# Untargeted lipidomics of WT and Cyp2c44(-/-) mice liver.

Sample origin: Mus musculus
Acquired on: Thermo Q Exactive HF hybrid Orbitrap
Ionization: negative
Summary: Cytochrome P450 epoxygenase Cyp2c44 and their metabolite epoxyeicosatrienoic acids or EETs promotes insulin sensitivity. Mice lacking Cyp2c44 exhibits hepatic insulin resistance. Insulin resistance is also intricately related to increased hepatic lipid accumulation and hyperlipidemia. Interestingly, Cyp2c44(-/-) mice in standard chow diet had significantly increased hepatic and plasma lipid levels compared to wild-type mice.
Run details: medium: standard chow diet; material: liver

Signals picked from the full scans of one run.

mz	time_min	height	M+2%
311.143	3.67	5.5e5	31
275.166	3.67	3.2e5	-
443.154	3.67	2.0e5	-
442.146	3.67	1.8e5	-
411.216	3.67	9.4e4	-
395.200	3.67	8.0e4	-
405.229	3.69	2.6e5	-
552.274	3.71	2.0e5	-
497.274	3.71	1.3e5	-
570.283	3.71	9.3e4	-
544.269	3.73	4.0e5	-
474.263	3.73	3.0e5	-
464.292	3.73	8.3e4	-
359.224	3.75	5.0e5	-
248.961	3.77	1.4e5	-
341.213	3.79	6.6e5	-
512.300	3.79	6.0e5	-
395.154	3.79	2.8e5	-
394.146	3.79	2.7e5	-
363.216	3.79	1.5e5	-
440.151	3.79	1.2e5	-
378.152	3.79	1.0e5	-
286.945	3.79	9.4e4	-
288.942	3.79	8.3e4	-
538.316	3.81	6.5e5	5
409.297	3.81	2.3e5	-
331.205	3.81	8.7e4	-
578.289	3.83	1.6e5	-
241.181	3.83	1.0e5	-
531.334	3.85	4.2e5	-
500.209	3.85	1.6e5	-
345.234	3.85	1.4e5	-
555.273	3.87	2.0e5	-
379.205	3.87	1.0e5	-
331.229	3.87	9.1e4	-
411.216	3.87	8.1e4	-
355.286	3.89	5.8e5	-
353.201	3.89	2.3e5	-
291.197	3.89	8.9e4	-
311.224	3.93	9.3e5	-
293.213	3.93	8.3e5	-
507.273	3.93	3.1e5	-
221.155	3.93	2.8e5	-
381.302	3.93	1.5e5	-
886.560	3.93	1.5e5	-
522.263	3.93	1.3e5	-
277.181	3.93	1.3e5	-
552.273	3.93	1.2e5	-
301.218	3.93	1.0e5	-
361.239	3.95	6.0e5	-
602.302	3.95	4.9e5	26
862.561	3.95	4.7e5	-
552.310	3.95	4.3e5	-
341.234	3.95	3.7e5	-
608.585	3.95	2.5e5	-
612.600	3.95	2.4e5	-
616.111	3.95	2.4e5	-
726.311	3.95	1.9e5	-
335.223	3.95	1.8e5	-
450.263	3.95	1.6e5	-
453.323	3.95	1.4e5	-
200.120	3.95	1.3e5	-
629.320	3.95	1.1e5	-
459.224	3.95	1.0e5	-
1247.652	3.95	1.0e5	-
696.293	3.95	1.0e5	-
742.288	3.95	9.8e4	-
501.343	3.95	9.5e4	-
373.202	3.95	8.8e4	-
416.293	3.95	8.8e4	-
351.255	3.95	8.2e4	-
680.318	3.97	8.2e5	-
317.213	3.97	3.1e5	-
910.561	3.97	1.7e5	-
878.557	3.97	1.0e5	-
421.227	3.98	1.1e5	-
395.280	3.98	1.0e5	-
621.305	4.02	1.3e5	-
442.167	4.02	1.1e5	-
321.244	4.02	8.1e4	-
397.169	4.04	9.8e4	-
299.260	4.06	2.2e5	-
582.284	4.06	1.6e5	-
638.262	4.06	1.5e5	-
434.238	4.06	1.4e5	-
660.254	4.06	1.0e5	-
592.266	4.08	9.9e5	-
353.270	4.08	5.6e5	-
524.057	4.08	4.7e5	-
249.150	4.08	3.5e5	-
267.197	4.08	2.7e5	-
1071.545	4.08	2.6e5	-
1574.849	4.08	2.4e5	-
315.197	4.08	1.6e5	-
455.339	4.08	1.6e5	-
524.514	4.08	1.4e5	-
608.239	4.08	1.3e5	-
654.236	4.08	1.2e5	-
391.162	4.08	9.5e4	-
411.276	4.08	9.2e4	-
427.198	4.08	8.2e4	-
624.202	4.10	2.3e5	-
397.227	4.10	2.0e5	-
1017.597	4.10	1.9e5	-
522.301	4.10	1.3e5	-
585.364	4.10	9.5e4	-
427.307	4.12	2.7e5	-
371.281	4.12	2.0e5	-
599.379	4.12	9.2e4	-
473.239	4.12	8.5e4	-
1067.611	4.14	1.1e6	-
1091.611	4.14	5.6e5	21
293.213	4.14	5.0e5	-
397.296	4.14	4.6e5	-
552.310	4.14	3.5e5	-
521.309	4.14	2.5e5	-
469.317	4.14	1.5e5	-
539.358	4.14	1.4e5	-
499.329	4.14	1.2e5	-
300.966	4.14	1.2e5	-
479.338	4.14	1.1e5	-
515.359	4.14	9.0e4	-
1155.664	4.16	5.7e5	-
1131.664	4.16	3.5e5	23
656.318	4.16	3.5e5	-
578.302	4.16	2.2e5	33
457.318	4.16	2.2e5	-
528.310	4.16	1.6e5	-
557.370	4.16	1.5e5	-
553.375	4.16	1.3e5	-
608.581	4.16	1.1e5	-
886.561	4.16	9.9e4	-
616.116	4.16	9.8e4	-
589.389	4.16	9.8e4	-
325.185	4.18	9.6e5	-
680.318	4.18	3.8e5	-
436.253	4.18	2.9e5	-
1179.664	4.18	2.7e5	-
469.296	4.18	2.2e5	-
602.302	4.18	1.7e5	-
485.349	4.18	1.5e5	-
465.322	4.18	1.4e5	-
381.265	4.18	1.2e5	-
555.354	4.18	9.2e4	-
359.136	4.18	8.0e4	-
507.273	4.20	3.2e5	-
441.252	4.20	1.1e5	-
327.255	4.22	4.2e5	-
455.302	4.22	1.4e5	-
387.217	4.22	1.2e5	-
373.151	4.22	1.1e5	-
556.325	4.22	1.1e5	-
543.391	4.22	9.9e4	-
391.286	4.22	9.6e4	-
365.270	4.24	9.9e5	-
632.318	4.24	7.6e5	-
504.310	4.24	4.5e5	-
838.561	4.24	2.7e5	-
483.333	4.24	2.5e5	-
513.343	4.24	1.8e5	-
678.310	4.24	1.2e5	-
431.193	4.24	1.1e5	-
615.411	4.24	9.6e4	-
415.198	4.24	9.4e4	-
862.561	4.24	9.1e4	-
345.244	4.26	8.7e5	-
554.302	4.26	3.8e5	-
439.307	4.26	2.9e5	-
385.260	4.26	1.7e5	-
399.276	4.26	1.6e5	-
413.291	4.26	1.3e5	-
556.299	4.26	1.3e5	-
571.385	4.26	1.3e5	-
509.349	4.26	1.1e5	-
285.098	4.26	1.1e5	-
443.302	4.26	9.4e4	-
844.514	4.26	8.7e4	-
347.136	4.26	8.4e4	-
581.369	4.26	8.3e4	-
1019.611	4.28	8.0e5	-
293.180	4.28	7.6e5	-
250.145	4.28	6.6e5	-
497.349	4.28	3.0e5	-
385.297	4.28	2.7e5	-
564.578	4.28	2.1e5	-
485.279	4.28	1.3e5	-
427.234	4.28	1.2e5	-
583.386	4.28	1.2e5	-
495.333	4.28	1.1e5	-
595.385	4.28	1.1e5	-
259.082	4.28	1.0e5	-
373.224	4.28	1.0e5	-
468.342	4.28	9.6e4	-
497.313	4.28	9.2e4	-
627.411	4.28	8.9e4	-
537.343	4.28	8.8e4	-
241.072	4.28	8.4e4	-
371.208	4.28	8.1e4	-
443.339	4.28	8.0e4	-
1049.565	4.30	1.1e6	24
